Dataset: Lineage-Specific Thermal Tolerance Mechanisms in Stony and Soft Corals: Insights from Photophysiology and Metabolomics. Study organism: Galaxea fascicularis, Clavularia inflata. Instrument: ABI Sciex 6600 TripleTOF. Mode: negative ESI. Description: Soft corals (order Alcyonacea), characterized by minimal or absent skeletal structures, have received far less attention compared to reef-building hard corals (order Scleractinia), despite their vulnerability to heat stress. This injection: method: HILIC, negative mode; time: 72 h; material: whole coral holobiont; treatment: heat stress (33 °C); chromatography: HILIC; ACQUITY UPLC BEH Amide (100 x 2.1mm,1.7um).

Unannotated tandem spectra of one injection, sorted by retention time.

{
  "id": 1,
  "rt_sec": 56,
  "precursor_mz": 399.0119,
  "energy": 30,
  "mz": [78.9178,80.9167,100.0038,124.0380,138.0535,143.0256,200.0455,244.0316,271.0464,349.2631],
  "intensity": [39,100,51,18,20,60,36,24,23,75]
}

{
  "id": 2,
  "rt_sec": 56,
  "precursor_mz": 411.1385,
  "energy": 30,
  "mz": [41.9993,78.9188,112.0375,126.0557,129.0171,156.0665,172.0407,178.0510,248.9777,303.8873],
  "intensity": [25,33,36,25,27,100,30,37,44,38]
}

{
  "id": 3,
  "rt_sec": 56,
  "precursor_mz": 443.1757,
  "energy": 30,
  "mz": [78.9182,80.9160],
  "intensity": [100,11]
}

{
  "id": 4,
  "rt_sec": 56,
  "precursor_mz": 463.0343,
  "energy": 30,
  "mz": [78.9184,80.9146],
  "intensity": [100,13]
}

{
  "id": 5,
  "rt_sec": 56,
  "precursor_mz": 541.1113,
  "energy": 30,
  "mz": [78.9185,80.9175,165.0627,180.0542,183.1015,227.0214],
  "intensity": [100,29,16,7,5,43]
}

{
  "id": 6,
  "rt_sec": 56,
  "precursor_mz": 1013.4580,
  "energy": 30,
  "mz": [78.9191,80.9176],
  "intensity": [21,100]
}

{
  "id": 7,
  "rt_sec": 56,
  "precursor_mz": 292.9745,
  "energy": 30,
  "mz": [78.9185],
  "intensity": [100]
}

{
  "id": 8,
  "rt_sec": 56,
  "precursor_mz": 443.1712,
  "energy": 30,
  "mz": [78.9185,80.9162,229.0235],
  "intensity": [100,15,5]
}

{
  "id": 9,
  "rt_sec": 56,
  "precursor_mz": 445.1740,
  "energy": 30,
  "mz": [78.9187,80.9164,219.0650,276.0880,365.2017],
  "intensity": [12,100,5,15,4]
}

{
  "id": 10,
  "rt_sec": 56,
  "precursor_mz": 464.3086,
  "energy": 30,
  "mz": [78.9197,80.9147,140.0105,156.0634,196.0357,248.0867,267.2658,278.0970,403.2612,464.3151],
  "intensity": [5,4,6,3,10,3,10,3,5,100]
}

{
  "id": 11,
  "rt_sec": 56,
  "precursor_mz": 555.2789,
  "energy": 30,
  "mz": [225.0064,555.2848],
  "intensity": [1,100]
}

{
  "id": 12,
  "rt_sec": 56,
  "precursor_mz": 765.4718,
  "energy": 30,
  "mz": [564.3235,564.3461,564.3621,765.4794],
  "intensity": [1,1,1,100]
}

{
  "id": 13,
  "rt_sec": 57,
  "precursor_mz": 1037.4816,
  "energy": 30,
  "mz": [78.9185,80.9176,730.5610,752.5593,848.4667,912.5857,1034.2025,1037.4856],
  "intensity": [8,1,1,5,1,1,2,100]
}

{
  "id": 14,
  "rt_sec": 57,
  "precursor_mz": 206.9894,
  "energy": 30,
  "mz": [44.0169,57.9767,59.0149,67.0309,69.0108,78.9209,80.9182,80.9634,101.0155],
  "intensity": [26,32,14,27,47,100,5,8,24]
}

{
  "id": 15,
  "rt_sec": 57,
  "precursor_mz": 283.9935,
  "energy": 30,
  "mz": [78.9186,80.9169],
  "intensity": [5,100]
}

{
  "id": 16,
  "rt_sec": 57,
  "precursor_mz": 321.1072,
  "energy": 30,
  "mz": [65.9989,80.0150,108.0055,112.0397,172.0401,180.0647,203.0616,227.0448,231.0766,275.0634],
  "intensity": [31,28,34,23,100,27,23,24,28,47]
}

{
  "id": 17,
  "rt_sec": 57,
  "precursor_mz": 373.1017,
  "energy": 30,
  "mz": [78.9205,80.9174,112.0420,166.0128,166.0222,179.0765,233.0418,295.1218,319.0662,319.0786],
  "intensity": [80,81,44,89,36,55,100,59,37,86]
}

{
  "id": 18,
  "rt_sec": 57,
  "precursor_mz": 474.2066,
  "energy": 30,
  "mz": [61.9884,78.9188,112.0405,142.0513,177.0289,223.0715,275.1251,317.1390,331.1495,447.1967],
  "intensity": [75,10,13,14,14,25,29,100,11,11]
}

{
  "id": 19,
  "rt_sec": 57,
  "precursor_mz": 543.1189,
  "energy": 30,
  "mz": [78.9176,80.9178,155.0723,180.0639,210.0003,303.0978],
  "intensity": [48,100,15,6,26,21]
}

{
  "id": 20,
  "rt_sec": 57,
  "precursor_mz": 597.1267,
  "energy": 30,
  "mz": [78.9185,80.9172,123.0072,248.0596,265.1061,277.1063,301.2243,346.0728,346.0875,392.0947],
  "intensity": [57,85,26,24,100,28,44,16,21,72]
}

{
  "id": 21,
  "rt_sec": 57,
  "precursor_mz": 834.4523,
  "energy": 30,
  "mz": [255.2313,275.1989,277.2150,738.4841,738.5118,740.5165,752.5524,834.4573],
  "intensity": [8,8,5,23,67,100,26,15]
}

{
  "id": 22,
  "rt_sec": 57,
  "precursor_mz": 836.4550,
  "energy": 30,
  "mz": [740.5223,740.6175,742.5372],
  "intensity": [100,7,47]
}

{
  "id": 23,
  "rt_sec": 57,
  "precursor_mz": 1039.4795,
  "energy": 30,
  "mz": [78.9187,80.9164,740.5162,742.5212,836.4742,850.4899,1039.4849],
  "intensity": [2,8,1,1,1,1,100]
}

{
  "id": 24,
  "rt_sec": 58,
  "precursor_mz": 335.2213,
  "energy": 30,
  "mz": [59.0146,78.9191,184.1319,198.0235,225.0365,228.0278,255.2144,273.2233,317.2119,335.2169],
  "intensity": [29,74,33,60,41,32,29,100,65,66]
}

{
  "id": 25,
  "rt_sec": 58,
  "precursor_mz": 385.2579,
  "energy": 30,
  "mz": [139.1130,169.1239,213.1494,221.1558,227.1292,253.1788,265.1424,293.2111,297.1682,317.2137],
  "intensity": [8,7,8,30,7,7,99,27,100,7]
}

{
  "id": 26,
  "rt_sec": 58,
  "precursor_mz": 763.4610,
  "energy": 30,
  "mz": [564.3342,761.0217,763.4667],
  "intensity": [1,1,100]
}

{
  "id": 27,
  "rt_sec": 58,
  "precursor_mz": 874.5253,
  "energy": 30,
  "mz": [778.5538,778.5795,780.5929,874.5308],
  "intensity": [7,24,100,30]
}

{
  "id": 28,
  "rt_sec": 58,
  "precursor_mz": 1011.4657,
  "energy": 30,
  "mz": [78.9188,80.9144,227.0221,227.0412,778.5667,780.5994,780.6221,1011.4670],
  "intensity": [9,1,1,1,3,3,1,100]
}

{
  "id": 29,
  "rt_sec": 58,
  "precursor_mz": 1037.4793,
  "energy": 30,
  "mz": [78.9187,80.9178,752.5637,848.4750,848.5021,848.5342,1011.4948,1037.4847],
  "intensity": [12,2,1,1,1,1,2,100]
}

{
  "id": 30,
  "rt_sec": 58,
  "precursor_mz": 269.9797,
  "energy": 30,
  "mz": [80.9172],
  "intensity": [100]
}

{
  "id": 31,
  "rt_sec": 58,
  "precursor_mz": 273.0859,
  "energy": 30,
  "mz": [72.9900,80.9186,87.0100,120.0499,193.0509,199.0465,227.0221],
  "intensity": [9,100,43,11,36,15,16]
}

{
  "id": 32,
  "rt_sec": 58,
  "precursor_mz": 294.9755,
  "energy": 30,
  "mz": [78.9181,80.9170],
  "intensity": [4,100]
}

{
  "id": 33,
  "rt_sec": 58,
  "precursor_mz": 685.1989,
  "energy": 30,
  "mz": [78.9191,561.2474,685.2032],
  "intensity": [15,100,58]
}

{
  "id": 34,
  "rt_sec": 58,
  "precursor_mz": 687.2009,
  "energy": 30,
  "mz": [80.9163,561.2465,563.2574,605.2684,687.2009],
  "intensity": [10,100,5,5,63]
}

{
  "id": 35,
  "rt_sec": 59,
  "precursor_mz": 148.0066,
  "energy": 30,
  "mz": [42.0011,70.0317],
  "intensity": [39,100]
}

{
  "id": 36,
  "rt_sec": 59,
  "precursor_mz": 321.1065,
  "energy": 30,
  "mz": [41.9991,65.9995,108.0091,112.0413,172.0388,174.0501,184.0461,231.0737,246.0786,275.0692],
  "intensity": [32,48,36,59,100,31,29,83,35,99]
}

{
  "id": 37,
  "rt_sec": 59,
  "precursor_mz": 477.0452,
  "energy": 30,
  "mz": [78.9187,80.9152,227.0255],
  "intensity": [100,16,11]
}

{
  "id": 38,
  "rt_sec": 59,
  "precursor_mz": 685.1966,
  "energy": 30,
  "mz": [78.9186,555.2856,561.2495,685.2024],
  "intensity": [11,6,100,47]
}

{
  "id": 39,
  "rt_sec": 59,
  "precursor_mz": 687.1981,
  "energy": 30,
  "mz": [80.9166,561.2487,563.2440,687.2080],
  "intensity": [10,100,6,49]
}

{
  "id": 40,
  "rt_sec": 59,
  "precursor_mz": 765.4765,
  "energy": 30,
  "mz": [763.0609,765.4846],
  "intensity": [1,100]
}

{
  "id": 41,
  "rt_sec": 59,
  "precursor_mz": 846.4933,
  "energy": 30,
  "mz": [750.5429,752.5619],
  "intensity": [21,100]
}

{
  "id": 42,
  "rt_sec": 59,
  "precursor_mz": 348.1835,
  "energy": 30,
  "mz": [57.9770,78.9199,79.9613,112.0410,124.0069,348.1827],
  "intensity": [1,8,3,2,14,100]
}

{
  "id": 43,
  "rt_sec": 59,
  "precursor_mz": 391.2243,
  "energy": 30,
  "mz": [80.9156,152.9957,248.9776,255.2307],
  "intensity": [4,5,6,100]
}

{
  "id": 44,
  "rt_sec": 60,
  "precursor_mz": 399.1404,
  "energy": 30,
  "mz": [61.9886,78.9187,80.9145,100.0019,124.0420,156.0680,210.0059,212.0558,347.2584,365.2762],
  "intensity": [6,100,20,7,13,13,26,10,31,7]
}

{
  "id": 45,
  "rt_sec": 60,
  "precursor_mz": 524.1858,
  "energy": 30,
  "mz": [112.0406,124.0407,126.0529,143.0360,156.0651,184.0656,250.0729,273.2202,331.2612,335.2233],
  "intensity": [5,13,5,4,100,5,14,5,27,28]
}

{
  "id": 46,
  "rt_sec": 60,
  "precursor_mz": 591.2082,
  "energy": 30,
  "mz": [78.9186,80.9168,564.3262],
  "intensity": [100,61,4]
}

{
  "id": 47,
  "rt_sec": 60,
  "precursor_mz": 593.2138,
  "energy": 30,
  "mz": [78.9184,80.9167,227.0206,566.3477],
  "intensity": [8,100,10,10]
}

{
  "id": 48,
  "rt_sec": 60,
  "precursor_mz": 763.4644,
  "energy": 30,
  "mz": [761.0297,763.4692],
  "intensity": [1,100]
}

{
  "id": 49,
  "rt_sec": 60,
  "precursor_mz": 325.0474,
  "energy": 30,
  "mz": [78.9181,80.9174,97.0272,121.0388,125.0243,150.0178,249.1909,275.1654,281.2071,293.1789],
  "intensity": [57,64,63,100,66,30,74,61,33,97]
}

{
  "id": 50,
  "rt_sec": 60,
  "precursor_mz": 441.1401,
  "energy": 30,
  "mz": [78.9171,78.9259,80.9172,114.0204,124.0409,156.0640,227.0191],
  "intensity": [19,5,100,5,7,8,90]
}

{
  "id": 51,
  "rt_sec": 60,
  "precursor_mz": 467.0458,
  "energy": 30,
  "mz": [78.9187,80.9173,153.0269,156.0621,180.0652,185.0412,210.0411,227.0208,235.0589,267.0953],
  "intensity": [12,100,13,7,7,12,11,10,7,9]
}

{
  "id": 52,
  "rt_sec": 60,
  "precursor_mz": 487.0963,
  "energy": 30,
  "mz": [78.9192,80.9168,112.0396,157.0403,159.0520,236.0935,251.2004,460.1183],
  "intensity": [100,89,18,4,5,27,11,9]
}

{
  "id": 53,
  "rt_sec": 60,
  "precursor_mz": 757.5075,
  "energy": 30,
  "mz": [521.2885,550.3035,757.5142],
  "intensity": [4,1,100]
}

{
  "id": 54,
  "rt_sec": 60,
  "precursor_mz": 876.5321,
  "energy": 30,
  "mz": [780.5908,782.5897,782.6097,876.5366],
  "intensity": [100,10,5,34]
}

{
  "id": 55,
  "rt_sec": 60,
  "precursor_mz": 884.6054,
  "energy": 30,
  "mz": [405.2772,681.4880,707.4975,708.5134,751.5513,752.5542,766.5753,780.5906,790.5416,884.6157],
  "intensity": [9,26,56,64,26,11,100,19,55,9]
}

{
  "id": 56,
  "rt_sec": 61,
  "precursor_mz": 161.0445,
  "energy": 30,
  "mz": [41.0059,44.9984,57.0341,59.0150,71.0128,78.9181,80.9170,80.9724,97.0264,116.9269],
  "intensity": [13,10,72,10,13,92,100,5,15,16]
}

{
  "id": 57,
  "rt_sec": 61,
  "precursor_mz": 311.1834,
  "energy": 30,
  "mz": [78.9180,80.9168,183.0147,211.1402,249.1839,267.1960,275.1721,293.1685,293.1852],
  "intensity": [11,9,13,7,21,100,8,40,11]
}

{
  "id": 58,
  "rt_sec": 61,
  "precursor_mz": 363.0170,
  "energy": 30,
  "mz": [78.9189,80.9154,179.1412,197.1216],
  "intensity": [100,5,7,12]
}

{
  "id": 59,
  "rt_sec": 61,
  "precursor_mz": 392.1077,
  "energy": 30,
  "mz": [80.9166,112.0397,121.0425,124.0040,142.0511,149.0346,177.0291,182.0442,223.0733,256.2343],
  "intensity": [9,11,4,5,100,71,24,6,17,15]
}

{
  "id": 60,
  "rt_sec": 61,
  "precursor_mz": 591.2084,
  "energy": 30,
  "mz": [78.9190,80.9167,515.2424,564.3340],
  "intensity": [100,57,7,5]
}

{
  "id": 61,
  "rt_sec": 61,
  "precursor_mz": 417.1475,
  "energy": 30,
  "mz": [80.9166,227.0207,248.0519,347.2582],
  "intensity": [100,8,4,12]
}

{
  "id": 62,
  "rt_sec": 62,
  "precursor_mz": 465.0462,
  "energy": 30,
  "mz": [78.9189,78.9571,80.9166,156.0653,185.0474,196.0392,197.0426,210.0391,268.2741,404.2642],
  "intensity": [100,7,67,20,6,20,8,13,8,14]
}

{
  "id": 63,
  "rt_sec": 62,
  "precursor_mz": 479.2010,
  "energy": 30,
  "mz": [78.9186,80.9166,148.0080],
  "intensity": [100,55,12]
}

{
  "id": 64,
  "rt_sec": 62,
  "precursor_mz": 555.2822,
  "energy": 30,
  "mz": [225.0060,555.2835],
  "intensity": [1,100]
}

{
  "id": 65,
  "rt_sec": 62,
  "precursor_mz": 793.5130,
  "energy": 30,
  "mz": [743.5389,752.5611,793.5160],
  "intensity": [1,2,100]
}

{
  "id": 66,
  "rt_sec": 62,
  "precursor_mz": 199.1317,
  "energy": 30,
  "mz": [45.0360,59.0145,78.9191,80.9173,96.9572,124.0143,183.0013],
  "intensity": [5,65,26,100,44,25,10]
}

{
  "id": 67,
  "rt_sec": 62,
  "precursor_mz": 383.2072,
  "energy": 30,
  "mz": [78.9171,97.0287,151.1112,347.2619,365.2660],
  "intensity": [5,5,4,100,6]
}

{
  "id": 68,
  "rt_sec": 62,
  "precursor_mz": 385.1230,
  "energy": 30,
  "mz": [80.9172,112.0159,112.0375,124.0402,138.0568,156.0635,185.0451,224.0856,226.0704,297.1703],
  "intensity": [15,20,15,66,26,100,16,17,25,17]
}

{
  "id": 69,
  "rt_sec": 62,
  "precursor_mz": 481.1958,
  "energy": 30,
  "mz": [80.9164,148.0064,149.0125,245.0426,253.2160],
  "intensity": [100,11,7,4,8]
}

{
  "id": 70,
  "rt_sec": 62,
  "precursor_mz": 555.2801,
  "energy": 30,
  "mz": [225.0085,555.2823],
  "intensity": [1,100]
}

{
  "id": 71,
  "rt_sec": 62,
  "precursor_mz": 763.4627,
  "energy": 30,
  "mz": [555.2728,763.4661],
  "intensity": [1,100]
}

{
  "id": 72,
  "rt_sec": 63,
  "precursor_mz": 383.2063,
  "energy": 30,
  "mz": [97.0280,137.0581,347.2583,365.2635,377.2439],
  "intensity": [5,5,100,9,5]
}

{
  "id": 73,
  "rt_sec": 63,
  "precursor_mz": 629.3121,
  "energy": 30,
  "mz": [45.0337,78.9175,89.0258,117.0202,249.1718,275.2004,464.3303],
  "intensity": [20,77,90,100,19,40,13]
}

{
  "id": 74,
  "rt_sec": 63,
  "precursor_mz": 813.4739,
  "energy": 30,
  "mz": [276.2050,717.5223,719.5157,739.5101,750.5342,752.5125,752.5620,752.5840,753.5767,813.4854],
  "intensity": [1,1,1,9,1,2,2,1,2,100]
}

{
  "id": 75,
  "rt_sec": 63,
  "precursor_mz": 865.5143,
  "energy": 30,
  "mz": [769.5497,771.5751,780.6125,791.5175,791.5503,862.7547,865.5162],
  "intensity": [2,1,1,1,1,1,100]
}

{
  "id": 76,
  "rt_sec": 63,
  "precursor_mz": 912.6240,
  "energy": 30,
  "mz": [117.0193,709.5048,723.5126,735.5322,735.5807,736.5329,779.5645,794.5861,794.6055,865.5070],
  "intensity": [13,32,45,84,15,96,49,46,100,70]
}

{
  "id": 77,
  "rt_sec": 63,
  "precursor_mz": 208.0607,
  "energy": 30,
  "mz": [59.0129,66.0001,78.9192,79.9535,80.9157,94.0324,136.0399,148.0424],
  "intensity": [14,55,98,22,77,12,100,67]
}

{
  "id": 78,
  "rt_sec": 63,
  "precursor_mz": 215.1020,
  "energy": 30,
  "mz": [43.0217,59.0149,72.9936,107.0521,135.0431,156.0387],
  "intensity": [41,36,27,65,100,59]
}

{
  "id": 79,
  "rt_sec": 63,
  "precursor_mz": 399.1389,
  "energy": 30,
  "mz": [80.9172,112.0402,124.0382,156.0653,166.0088,184.0601,210.0074,212.0559,347.2558,365.2637],
  "intensity": [7,8,35,46,9,10,100,7,83,11]
}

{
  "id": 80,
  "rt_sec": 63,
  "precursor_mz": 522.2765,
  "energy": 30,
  "mz": [78.9563,143.0293,152.9962,227.0211,333.2007,333.2183,375.2275,393.2304,393.2433,522.2836],
  "intensity": [5,5,7,4,14,9,9,9,22,100]
}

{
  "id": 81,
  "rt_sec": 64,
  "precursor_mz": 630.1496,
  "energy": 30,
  "mz": [78.9198,80.9160,112.0437,117.0178,156.0676,276.2126],
  "intensity": [10,100,9,22,20,7]
}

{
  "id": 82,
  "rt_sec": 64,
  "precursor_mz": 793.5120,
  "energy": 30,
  "mz": [752.5859,790.9561,793.5144],
  "intensity": [1,1,100]
}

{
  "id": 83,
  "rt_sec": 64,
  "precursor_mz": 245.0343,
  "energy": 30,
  "mz": [59.0141,96.9592,102.0344,116.0507,140.0106,144.0461,161.0110,167.0008,188.0322,245.0374],
  "intensity": [44,100,12,25,19,19,11,11,18,97]
}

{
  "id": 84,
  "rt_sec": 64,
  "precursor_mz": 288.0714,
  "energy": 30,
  "mz": [43.0194,45.0346,80.9166,83.0137,89.0257,117.0203,125.0181,126.0256],
  "intensity": [12,100,18,7,31,4,7,26]
}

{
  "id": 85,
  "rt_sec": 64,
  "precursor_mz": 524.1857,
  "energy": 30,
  "mz": [124.0387,143.0343,156.0654,250.0710,331.2657,335.2200],
  "intensity": [11,11,100,5,16,41]
}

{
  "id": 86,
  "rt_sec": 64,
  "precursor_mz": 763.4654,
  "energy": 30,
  "mz": [763.4661],
  "intensity": [100]
}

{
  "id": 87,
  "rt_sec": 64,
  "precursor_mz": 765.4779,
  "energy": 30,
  "mz": [763.4644,765.4795],
  "intensity": [1,100]
}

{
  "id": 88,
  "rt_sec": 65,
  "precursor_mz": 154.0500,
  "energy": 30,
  "mz": [80.0139,80.9170],
  "intensity": [31,100]
}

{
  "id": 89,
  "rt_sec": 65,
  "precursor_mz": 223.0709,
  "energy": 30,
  "mz": [41.9988,59.0161,65.9971,69.0353,78.9160,84.0269,96.9393,97.0616,98.0214,145.0291],
  "intensity": [37,100,64,28,60,42,67,22,67,27]
}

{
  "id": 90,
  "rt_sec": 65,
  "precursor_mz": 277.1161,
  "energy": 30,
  "mz": [59.0156,70.0301,75.0076,78.9186,88.0019,109.0229,129.0488,152.0292,190.0876,250.0374],
  "intensity": [29,85,18,21,38,4,19,45,100,7]
}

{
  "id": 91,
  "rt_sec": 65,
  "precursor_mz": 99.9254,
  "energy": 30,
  "mz": [41.9979,45.0003,56.0182,72.9948,99.9264],
  "intensity": [32,50,56,64,100]
}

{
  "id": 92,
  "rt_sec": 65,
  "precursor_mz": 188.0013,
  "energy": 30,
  "mz": [79.9562,80.9643,109.0162,116.0531,144.9862,172.9769,187.9997],
  "intensity": [49,5,23,7,17,100,59]
}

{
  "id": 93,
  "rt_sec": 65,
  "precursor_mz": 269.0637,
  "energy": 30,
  "mz": [65.9991,67.0037,78.9187,79.9582,80.9656,113.0383,130.0651,157.0780],
  "intensity": [7,6,93,88,53,8,12,100]
}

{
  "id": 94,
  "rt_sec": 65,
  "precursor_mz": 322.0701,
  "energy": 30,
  "mz": [65.9974,100.0009,112.0391,113.0390,117.0461,129.0441,172.0491,179.0513,196.0567,276.0677],
  "intensity": [37,57,95,32,100,23,26,53,52,75]
}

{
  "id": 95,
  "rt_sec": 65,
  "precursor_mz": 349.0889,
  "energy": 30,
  "mz": [61.9884,199.1340],
  "intensity": [100,6]
}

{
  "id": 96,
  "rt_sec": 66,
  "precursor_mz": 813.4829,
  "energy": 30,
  "mz": [739.5088,752.5620,753.5541,753.5767,813.4850],
  "intensity": [5,2,1,1,100]
}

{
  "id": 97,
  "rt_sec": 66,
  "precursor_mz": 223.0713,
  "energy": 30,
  "mz": [40.0192,41.9985,59.0160,65.9978,79.0190,80.9201,80.9668,112.0467,122.0276,149.0311],
  "intensity": [37,42,27,57,42,42,42,25,26,100]
}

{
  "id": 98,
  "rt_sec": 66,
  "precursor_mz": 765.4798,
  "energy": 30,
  "mz": [765.4818],
  "intensity": [100]
}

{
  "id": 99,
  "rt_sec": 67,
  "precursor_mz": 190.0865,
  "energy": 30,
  "mz": [43.0206,45.0355,52.0182,61.9877,64.9705,68.0162,70.0309,107.0488,174.9726],
  "intensity": [37,91,5,7,51,39,100,13,37]
}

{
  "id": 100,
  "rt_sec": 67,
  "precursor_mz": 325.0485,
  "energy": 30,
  "mz": [96.0078,97.0292,121.0414,123.9969,125.0176,125.0252,155.0128,159.0103,173.0716,192.0277],
  "intensity": [17,62,100,56,26,46,27,20,17,24]
}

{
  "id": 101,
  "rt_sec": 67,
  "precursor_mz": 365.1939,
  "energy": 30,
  "mz": [347.2576],
  "intensity": [100]
}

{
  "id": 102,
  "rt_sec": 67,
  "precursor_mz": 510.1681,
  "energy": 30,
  "mz": [52.0176,112.0133,124.0414,126.0614,156.0643,185.0387,185.0547,254.0946,255.2211,281.1203],
  "intensity": [5,16,12,7,100,11,5,8,7,6]
}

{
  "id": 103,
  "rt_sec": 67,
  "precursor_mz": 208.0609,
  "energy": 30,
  "mz": [42.0006,65.9997,66.0345,78.9179,79.9579,83.0132,94.0324,136.0354,148.0432,151.0191],
  "intensity": [13,78,29,18,9,9,49,100,31,12]
}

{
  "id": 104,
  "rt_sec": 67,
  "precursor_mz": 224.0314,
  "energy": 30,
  "mz": [57.0339,59.0156,71.0137,83.0138,97.0297,113.0265,115.0403,125.0311,143.0336,161.0420],
  "intensity": [15,33,55,20,100,30,17,22,32,67]
}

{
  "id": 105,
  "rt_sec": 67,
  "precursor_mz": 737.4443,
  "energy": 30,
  "mz": [156.0652,281.1166,536.2976,657.5020,737.4504],
  "intensity": [6,1,2,1,100]
}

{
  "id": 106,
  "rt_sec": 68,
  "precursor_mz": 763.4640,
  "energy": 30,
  "mz": [761.0411,763.4696],
  "intensity": [1,100]
}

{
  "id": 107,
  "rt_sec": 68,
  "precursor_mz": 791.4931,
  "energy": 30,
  "mz": [717.5171,763.4552,763.4831,764.5545,788.9743,791.4987],
  "intensity": [2,7,5,1,1,100]
}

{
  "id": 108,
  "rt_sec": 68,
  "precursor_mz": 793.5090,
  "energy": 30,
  "mz": [752.5663,791.4847,793.5141],
  "intensity": [1,1,100]
}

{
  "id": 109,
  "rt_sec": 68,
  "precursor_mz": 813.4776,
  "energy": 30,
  "mz": [739.5068,752.5416,753.5692,793.5098,813.4839],
  "intensity": [3,1,2,4,100]
}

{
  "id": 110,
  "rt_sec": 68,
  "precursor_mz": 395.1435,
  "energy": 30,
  "mz": [43.0200,45.0350,89.0245,117.0206,121.0661,190.0876,248.9913,377.2667],
  "intensity": [11,28,100,89,4,7,6,5]
}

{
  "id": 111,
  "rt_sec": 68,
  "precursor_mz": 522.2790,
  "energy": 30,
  "mz": [78.9592,143.0339,161.0469,217.1576,271.2115,333.1902,333.2109,375.2349,393.2365,522.2806],
  "intensity": [3,5,2,1,3,1,5,5,26,100]
}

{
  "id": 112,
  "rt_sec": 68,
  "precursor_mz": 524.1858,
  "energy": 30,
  "mz": [124.0391,143.0349,156.0658,250.0708,273.2192,317.2140,331.2588,335.2217],
  "intensity": [14,16,100,7,4,4,13,35]
}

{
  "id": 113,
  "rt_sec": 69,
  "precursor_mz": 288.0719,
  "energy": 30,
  "mz": [43.0190,45.0347,54.0348,89.0240,116.9331,117.0169],
  "intensity": [16,100,7,34,4,7]
}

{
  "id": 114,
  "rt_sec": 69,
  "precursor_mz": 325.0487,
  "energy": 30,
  "mz": [96.0083,97.0300,121.0392,123.9893,125.0231,155.0195,159.0084,192.0304,226.0150,293.1649],
  "intensity": [32,42,100,27,50,22,30,24,31,30]
}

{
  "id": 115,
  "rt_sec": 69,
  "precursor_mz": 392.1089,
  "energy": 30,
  "mz": [65.9977,110.0266,112.0392,142.0486,149.0349,177.0280,182.0443,223.0717],
  "intensity": [5,4,24,17,100,32,18,31]
}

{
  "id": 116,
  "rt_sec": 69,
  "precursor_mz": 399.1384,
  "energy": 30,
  "mz": [112.0395,124.0407,126.0535,156.0672,180.0289,184.0584,210.0056,222.0736,226.0709,347.2589],
  "intensity": [12,67,9,100,14,17,78,11,10,11]
}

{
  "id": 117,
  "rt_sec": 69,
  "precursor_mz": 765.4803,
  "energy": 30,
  "mz": [765.4799],
  "intensity": [100]
}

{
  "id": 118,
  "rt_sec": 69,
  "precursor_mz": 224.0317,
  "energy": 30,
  "mz": [44.9988,57.0356,59.0144,71.0149,97.0302,113.0241,115.0390,125.0215,143.0356,161.0431],
  "intensity": [16,20,24,35,87,35,15,25,32,100]
}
